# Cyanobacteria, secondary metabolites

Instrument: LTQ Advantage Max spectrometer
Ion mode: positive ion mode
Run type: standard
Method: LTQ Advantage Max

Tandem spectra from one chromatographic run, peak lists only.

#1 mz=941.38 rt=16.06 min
# Dominant [over 70%]
923.487
# Minor [10 to 30%]
635.538 653.432 814.179
# Trace [up to 10%]
483.197 526.225 540.477 644.274 671.203 675.257 771.259 810.467 814.799 828.370

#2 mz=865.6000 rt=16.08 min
# Dominant [over 70%]
281.157 498.234 668.301
# Major [30 to 70%]
282.202 497.218 650.482 667.334 846.444
# Minor [10 to 30%]
499.244 649.596 651.568 669.322
# Trace [up to 10%]
555.217 847.476

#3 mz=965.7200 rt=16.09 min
# Dominant [over 70%]
594.458 837.462 838.488
# Major [30 to 70%]
593.388 595.487 753.486 892.408 893.501
# Minor [10 to 30%]
676.449 754.488 936.610 937.544 946.512 947.543

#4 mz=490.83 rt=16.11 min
# Dominant [over 70%]
244.097 426.756
# Major [30 to 70%]
305.356 382.436 427.482
# Minor [10 to 30%]
245.136 280.045 334.200 334.987 384.888 439.401 481.343 482.021
# Trace [up to 10%]
391.344

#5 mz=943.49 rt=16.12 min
# Dominant [over 70%]
924.533
# Major [30 to 70%]
925.528
# Minor [10 to 30%]
636.475 654.400 815.347
# Trace [up to 10%]
483.063 484.110 635.519 653.295 655.426 772.386 811.385 816.465 829.289

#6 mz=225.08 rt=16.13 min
# Dominant [over 70%]
207.082
# Major [30 to 70%]
165.132 169.024 189.154
# Minor [10 to 30%]
104.939 113.071 127.096 141.042 150.845 153.120 179.185 196.827 200.920 222.237

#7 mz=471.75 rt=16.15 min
# Dominant [over 70%]
407.759
# Major [30 to 70%]
390.794
# Minor [10 to 30%]
334.362
# Trace [up to 10%]
134.165 213.053 327.121 327.776 332.044 342.105 343.301 382.172 386.245 450.508 462.495

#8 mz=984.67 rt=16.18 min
# Dominant [over 70%]
940.443
# Minor [10 to 30%]
760.486 761.406 805.382 870.471 966.774 967.514
# Trace [up to 10%]
696.716 804.548 925.447 926.494 927.631 939.359 950.045

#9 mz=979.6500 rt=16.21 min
# Dominant [over 70%]
623.409 709.512
# Major [30 to 70%]
556.402 935.504
# Minor [10 to 30%]
602.418 624.517 630.372 639.391 681.378 691.455 710.577 840.490
# Trace [up to 10%]
566.402 823.503

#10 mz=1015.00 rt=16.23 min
# Dominant [over 70%]
900.522 901.651 970.443 971.435
# Major [30 to 70%]
654.466 655.493 726.485 727.402 979.543 996.554
# Minor [10 to 30%]
656.450 708.235 728.629 858.516

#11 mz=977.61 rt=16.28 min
# Dominant [over 70%]
949.558 959.545
# Major [30 to 70%]
808.564 824.593 846.570 850.541 891.535 892.558 950.695 960.615
# Minor [10 to 30%]
735.494 825.633 834.461 876.546

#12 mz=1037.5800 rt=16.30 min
# Dominant [over 70%]
1019.545
# Major [30 to 70%]
1020.577
# Minor [10 to 30%]
652.378 669.469 682.494 725.445 739.444 740.490 741.500 749.452 793.395 876.610 923.639 991.558
